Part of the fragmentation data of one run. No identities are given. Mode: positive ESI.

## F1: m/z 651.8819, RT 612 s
91.9726	20
129.9884	18
158.9634	60
174.9554	17
200.9536	16
204.9739	14
226.9510	100
227.9606	18
242.9256	33
243.9425	21
244.0652	13
244.9209	11
253.8750	14
255.9308	19
265.9627	16
294.9479	12
310.9249	19
311.9337	13
320.2523	13
325.1216	11
329.2470	15
336.9288	12
352.8805	12
362.9208	18
378.9186	14
394.8870	14
404.9177	27
431.8990	12
443.7881	14
468.9597	12
469.9472	21
531.3627	18
581.4260	13
627.8497	13
648.5280	14
649.4812	17

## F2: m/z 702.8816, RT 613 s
158.9635	24
226.9518	100
226.9947	4
227.9567	9
294.9442	10
362.9283	33
363.9291	9
430.9210	15
699.6373	4

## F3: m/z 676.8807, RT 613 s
136.0040	14
158.9675	13
200.9534	100
201.0018	14
201.9538	14
226.9526	49
242.9259	15
265.9610	47
270.9760	14
285.1330	10
294.9450	13
311.9296	17
335.2457	14
336.9276	81
357.2426	10
362.9330	18
384.1920	10
389.1857	10
404.9218	20
425.8371	11
430.9151	16
439.8901	13
446.9138	10
448.9272	10
471.9262	11
472.9038	23
492.1606	11
493.0220	14
505.3164	11
515.8800	10
582.8869	10
624.8672	11
638.8547	14
659.1243	10
673.1368	10
675.3641	10

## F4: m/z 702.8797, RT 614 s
158.9641	12
226.9507	100
227.9515	9
294.9392	21
295.9451	4
362.9253	29
363.9260	5
430.9076	20
498.8956	6

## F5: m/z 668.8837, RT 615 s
158.9638	44
174.9387	17
200.9438	18
226.9506	100
257.9264	19
265.9576	28
294.9360	18
302.2160	14
326.8805	13
362.0975	19
362.9261	78
363.9521	19
366.3553	14
379.9201	25
393.9243	17
395.8780	14
399.2192	14
404.9188	15
430.9165	18
447.9081	17
498.9248	22
507.1395	17
522.8517	21
532.8632	20
535.1834	14
551.3303	17
555.5676	14
566.8769	25
567.8690	21
608.8771	14
619.4714	21
620.9584	21
634.8713	20
635.9033	15
655.8532	14
666.4308	14

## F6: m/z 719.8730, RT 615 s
90.9728	14
158.9650	21
174.9439	13
200.9467	11
216.9241	11
226.9523	100
227.9563	10
239.9637	11
242.9250	16
243.9413	40
251.1222	12
265.9601	21
266.9438	10
272.0536	11
294.9320	10
310.9224	13
311.9179	12
313.9352	14
326.8948	13
336.9318	21
362.9308	12
378.9103	19
379.9217	10
388.8531	11
394.2917	11
446.9062	14
463.8767	20
472.8959	10
514.8776	13
516.8937	11
529.3430	10
537.9218	10
666.8162	15
670.7689	11
716.5592	11
717.5238	11

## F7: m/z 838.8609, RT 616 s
90.9723	6
158.9622	9
160.9661	6
226.9499	100
242.1231	5
265.9667	10
294.9358	20
295.9264	5
307.1124	5
336.9290	6
362.9241	94
363.9277	10
364.9331	5
365.9725	5
430.9118	62
431.9142	6
432.9200	5
450.3013	7
451.2351	8
469.3296	5
470.3088	6
473.0059	5
476.3750	5
480.5323	6
482.2047	5
498.8990	20
499.8923	5
502.3837	5
566.5151	5
566.8849	20
567.8873	5
599.4669	5
610.4414	5
634.8575	5
771.5054	6
796.3401	5

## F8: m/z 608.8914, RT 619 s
90.9769	17
117.0873	14
127.1493	14
129.9882	13
133.9825	11
149.9251	13
158.9618	30
197.9730	16
200.9519	100
201.9575	15
208.9533	12
221.9722	11
226.9507	59
227.9542	14
235.1313	13
242.9272	17
249.1527	11
265.9599	63
266.9578	14
267.9733	18
268.9450	14
270.9713	13
283.2698	18
293.1658	13
310.9393	13
362.9167	11
369.2001	12
379.9114	12
406.9965	12
410.8681	15
430.9432	15
465.0279	16
485.2776	19
486.8133	12
571.4527	13
606.3970	12

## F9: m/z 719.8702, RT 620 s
158.9649	58
200.9568	21
226.9512	100
227.9558	18
234.0856	20
242.9262	34
243.9394	30
244.9484	18
265.9506	15
294.9301	14
298.9254	14
310.9200	14
338.9333	16
341.2087	25
362.9220	35
363.1865	21
369.1962	24
379.9171	27
394.8940	14
401.9288	18
430.9195	35
447.9000	22
463.8826	15
464.2984	13
464.8818	13
466.2130	15
472.9495	14
498.9072	22
499.9021	15
513.3406	13
515.7649	15
532.8581	17
540.8912	16
566.8896	16
651.3171	17
682.9025	17

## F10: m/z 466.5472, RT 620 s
107.9625	21
123.9449	47
128.9487	50
132.9846	35
158.9612	100
197.9652	49
214.2540	41
226.9511	54
242.2770	47
247.1305	42
253.1329	39
260.1502	44
261.0755	47
337.2024	39
351.1061	45
365.1310	35
365.1880	32
366.1928	27
385.1779	39
399.2643	30
403.8867	23
448.1919	20
463.4240	39
464.7960	22

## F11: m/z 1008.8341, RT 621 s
160.9654	9
200.9502	14
226.9521	100
265.9571	16
307.9318	15
326.9355	8
336.9320	11
362.9197	27
404.9152	13
430.9101	16
469.9073	12
498.9236	19
566.8991	10
582.8701	9
609.1887	13
647.4019	15
650.8347	9
673.9088	16
702.8746	17
702.9196	9
719.8578	8
721.8296	11
803.8408	13
826.3459	17
849.4002	9
853.1456	8
871.8195	9
906.8434	12
908.3638	13
940.6465	9
940.8052	8
941.8494	11
942.7780	10
968.9218	9
974.8215	9
975.3380	14

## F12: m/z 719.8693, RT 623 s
158.9594	23
163.0272	14
200.9507	27
226.9504	100
231.0565	17
242.9311	28
243.9453	28
265.9472	15
265.9700	19
266.1388	14
310.9179	31
311.9434	18
336.9327	17
350.2748	18
362.9242	34
378.9090	21
379.9111	30
381.9232	14
397.2425	16
422.8300	23
430.9092	48
433.3300	16
446.9097	14
447.9178	17
468.8766	14
472.9173	14
490.8920	16
513.7598	19
514.8746	14
517.8911	18
540.8985	20
559.8509	14
585.5251	16
622.6724	15
717.6112	16
718.2405	14

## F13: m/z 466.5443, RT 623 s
90.9749	31
151.1337	18
158.9642	100
215.0528	11
216.2540	12
221.0893	15
225.1561	18
226.9476	75
243.2847	11
253.1486	8
265.9700	17
279.1812	7
293.2099	10
316.3244	6
319.0630	17
320.8643	13
329.2353	14
331.1810	18
334.6743	13
334.7690	6
343.1450	18
353.2647	5
391.2046	9
394.1862	12
401.2191	15
410.0170	12
439.1829	13
464.3154	12

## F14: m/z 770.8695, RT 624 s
91.9762	4
158.9674	9
185.7815	4
226.9512	100
228.9497	12
265.9504	5
294.9374	35
296.9671	4
301.2143	4
349.1917	4
362.8596	4
362.9263	66
363.9141	7
377.2469	5
430.9145	35
432.9097	5
498.8970	15
516.9403	4
564.9575	7
565.8282	5
566.8909	12
567.7946	4
619.3691	5
641.1677	4
757.9179	4

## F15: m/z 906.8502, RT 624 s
158.9651	6
226.9506	57
243.9339	9
269.9902	7
294.9381	8
309.7923	8
355.2950	6
362.9236	37
363.9337	6
375.3166	7
430.9139	100
431.9203	22
446.4069	7
480.5493	6
498.9084	30
542.8921	8
556.8317	7
561.8492	7
566.8974	20
567.0361	8
567.8831	14
568.8973	6
574.9208	7
624.8692	10
634.8878	15
635.8520	6
636.8721	7
636.9365	9
702.8604	7
704.4131	6
770.8504	6
770.8981	6
771.8876	7
798.7859	6
903.6187	9
904.9653	7

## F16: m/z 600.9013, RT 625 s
123.9381	14
158.9635	42
200.9521	27
216.9247	15
226.9520	100
227.9497	13
261.0786	12
265.9537	13
268.9448	12
294.9424	18
305.2101	12
333.1868	18
352.8907	10
362.9241	65
364.9444	16
394.8739	13
395.2655	12
399.0493	12
430.9111	50
430.9965	15
431.9208	10
437.1956	12
447.8840	10
462.8770	15
465.2001	16
498.9062	19
499.9774	10
502.8831	15
533.2574	11
558.5558	12
564.8677	10
566.8777	13
570.8550	17
585.3950	11
597.6215	10
599.3935	10

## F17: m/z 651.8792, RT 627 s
158.9614	27
174.9457	14
200.9549	16
226.9491	100
227.9646	16
229.2887	9
242.9271	54
243.9405	34
254.1423	14
263.1295	8
265.9570	11
280.1546	11
284.2770	16
291.1228	8
294.9387	11
310.9267	9
318.0557	13
327.1385	15
336.9305	16
362.9190	10
366.8990	11
393.8993	9
394.8834	10
400.3361	15
401.9307	15
404.9205	11
405.9103	9
430.9168	19
462.8813	11
463.8923	13
469.9215	14
511.9132	12
537.2601	10
538.7974	11
628.8168	11
649.4146	9

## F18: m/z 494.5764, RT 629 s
139.0347	54
139.1122	43
142.9361	30
158.9637	100
162.9378	25
184.8896	42
191.1001	28
212.2015	38
216.9212	29
226.9530	73
242.2917	16
270.3068	45
271.3155	43
275.0853	35
278.1272	18
289.1508	25
307.1629	29
343.3357	35
357.1421	14
373.9866	22
375.2501	19
381.7938	25
383.7367	22
387.1556	22
418.1885	31
423.1235	32
427.2601	31
489.4101	19
489.7095	16
490.4541	14
492.3644	25
492.3954	37
492.5395	38
492.5764	23

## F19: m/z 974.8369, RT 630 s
158.9665	13
226.9500	97
244.9604	11
294.9475	15
336.9351	15
362.9237	68
362.9886	13
413.2346	16
430.9119	80
431.9118	25
472.9140	17
498.9029	73
498.9815	12
499.9038	12
537.9134	12
566.8921	81
568.8758	13
608.9077	13
631.2727	11
632.2832	15
634.3718	14
634.8784	100
635.8715	13
636.8716	15
669.1731	13
698.9402	13
700.7988	13
702.8734	43
703.4461	14
706.8320	15
731.3505	12
744.8570	13
760.6481	12
770.8706	33
843.5505	13
845.8584	12

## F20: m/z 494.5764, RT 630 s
90.9767	48
91.0014	43
142.9387	59
142.9863	50
150.1345	51
158.9682	44
200.9555	37
226.9497	100
239.9588	54
242.2789	57
252.1455	49
268.3019	54
307.1146	47
327.2589	50
355.1483	43
356.3232	40
357.1540	40
359.0219	44
361.0158	50
362.9279	63
363.2844	43
388.9047	37
397.8174	22
421.9746	40
425.6662	32
426.3234	18
427.2197	64
435.2166	28
491.5442	52
492.1755	29
492.3301	61
492.4050	59
492.5473	43

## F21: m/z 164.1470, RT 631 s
88.8796	9
106.0637	9
117.0630	13
120.0819	11
121.0874	12
131.0698	14
132.0789	9
134.0957	42
135.0760	9
135.1030	100
136.0098	4
136.1063	11
146.0940	7
148.1126	23
149.1194	23
150.1267	7
162.1256	8

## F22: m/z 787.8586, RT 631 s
158.9649	22
175.9586	14
226.9512	100
232.9045	14
242.9232	15
243.9354	13
244.9316	18
255.9831	24
265.1839	15
276.9232	13
286.8975	18
294.1909	14
311.9350	14
336.9312	14
362.9205	22
362.9533	14
364.9276	17
366.1567	15
378.9030	14
393.2801	13
404.9131	14
405.9110	14
420.9437	15
430.9101	23
444.9261	12
447.8981	14
466.2150	13
494.5688	14
512.9999	15
515.7571	18
532.7957	12
593.8786	15
652.3860	13
680.8568	13
685.4551	17
734.8993	13

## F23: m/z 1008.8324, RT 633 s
226.9518	100
270.9711	23
294.9377	32
336.9268	20
362.9212	13
397.3758	20
420.8703	17
422.8938	19
430.9069	30
431.9084	16
472.8972	19
494.5611	19
498.8893	39
499.8998	17
541.9676	14
566.8776	16
566.9155	17
666.8102	15
702.8372	24
734.8726	14
760.8436	18
770.8519	35
800.1334	16
804.7789	14
838.8149	16
838.8552	25
867.8417	15
872.8139	17
896.8080	13
906.8487	14
940.8192	16
941.8145	15
944.3265	17
973.7741	15
1000.8511	15
1004.7964	28

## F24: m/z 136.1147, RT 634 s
85.8863	4
91.0562	6
92.0464	6
106.0628	23
107.0746	5
118.0629	7
119.0742	6
120.0799	51
121.0871	100
122.0893	20
122.9956	4
132.0789	4
133.0780	5
134.0945	21

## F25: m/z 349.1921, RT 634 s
135.0020	100
135.1154	59
234.1150	78
347.1701	84

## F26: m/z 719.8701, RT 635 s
129.9875	13
158.9627	44
173.0771	17
200.9507	16
206.0453	18
226.9477	100
235.1362	20
239.9612	13
242.9175	14
242.9424	21
243.9456	23
265.9599	25
287.0459	20
300.8955	21
311.9194	26
336.9263	17
362.9295	25
378.9127	14
379.9173	27
394.8842	16
401.9538	13
404.9096	13
430.9071	26
430.9385	21
447.8828	13
455.8696	18
462.8736	19
472.9126	13
484.9508	18
495.5574	17
509.9214	14
537.9067	14
540.8997	16
604.1222	19
649.4361	17
654.4822	14

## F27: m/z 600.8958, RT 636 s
158.9618	32
200.9487	15
201.9464	13
216.9356	10
226.9504	100
227.9583	12
228.7801	13
228.9517	9
255.9704	14
268.9568	13
270.9776	12
294.9178	12
294.9379	8
305.1324	10
328.8981	15
336.9347	12
362.9240	17
379.9134	9
394.8869	12
396.8720	14
430.9119	29
432.9306	11
434.8915	10
498.9041	30
531.1525	9
533.4162	13
543.5718	10
546.3175	11
558.5360	11
566.8891	18
597.5704	9
597.6143	9
598.2956	10
598.3297	9
598.8945	15
599.3085	16

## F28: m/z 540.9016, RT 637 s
129.9855	16
158.9682	7
200.9518	100
217.9157	7
226.9491	65
242.9273	8
243.9484	8
247.9153	9
257.1435	11
265.9591	32
267.9687	8
268.0078	14
268.9303	12
270.9743	18
271.1087	8
276.9398	8
283.3019	9
294.9287	8
295.9755	7
311.9421	6
333.1927	8
333.9415	10
334.3053	9
336.9311	27
337.9614	9
339.0305	9
358.9379	12
382.9763	8
404.9102	10
430.9014	15
446.9224	8
447.8990	10
468.2198	10
538.2903	11
538.5887	7
539.2419	6

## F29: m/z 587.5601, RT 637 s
107.9642	21
159.0363	7
159.1819	11
176.9871	20
177.0930	24
178.2204	7
184.9489	16
200.9559	29
216.9180	15
226.9500	100
242.9237	16
243.9377	25
249.9091	25
255.9258	23
265.9583	24
277.1817	30
313.0116	20
336.9227	51
352.9229	17
362.9458	25
381.2878	13
404.9093	16
409.2500	7
431.9290	23
472.8909	21
519.2712	12
540.3054	12
544.5419	25
545.3364	14
569.4913	17
584.4732	14
585.4648	17
585.5563	20

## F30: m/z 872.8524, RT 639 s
158.9658	20
221.9680	10
226.9486	100
256.9583	8
274.1185	13
294.9306	13
294.9594	12
305.1670	11
325.0294	14
355.0271	8
362.9200	21
363.9359	14
421.0824	9
430.9165	15
431.9080	13
469.9048	11
469.9437	8
488.8634	11
494.5659	12
526.2922	7
530.8358	8
540.9206	8
598.8543	8
634.8759	16
650.8008	11
666.8046	8
702.8559	13
703.8683	13
704.8484	12
718.7705	10
735.8112	10
770.8463	12
770.8928	9
838.8798	10
845.7917	9
869.7653	8

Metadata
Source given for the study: Scleractinia
Instrument: maXis
Study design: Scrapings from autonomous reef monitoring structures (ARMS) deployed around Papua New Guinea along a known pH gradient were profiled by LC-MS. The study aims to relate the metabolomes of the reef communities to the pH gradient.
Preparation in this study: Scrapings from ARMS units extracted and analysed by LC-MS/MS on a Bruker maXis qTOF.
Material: ARMS unit scrapings
Setting: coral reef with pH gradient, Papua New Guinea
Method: maXis qTOF LC-MS
Study: Papua New Guinea pH gradient ARMS
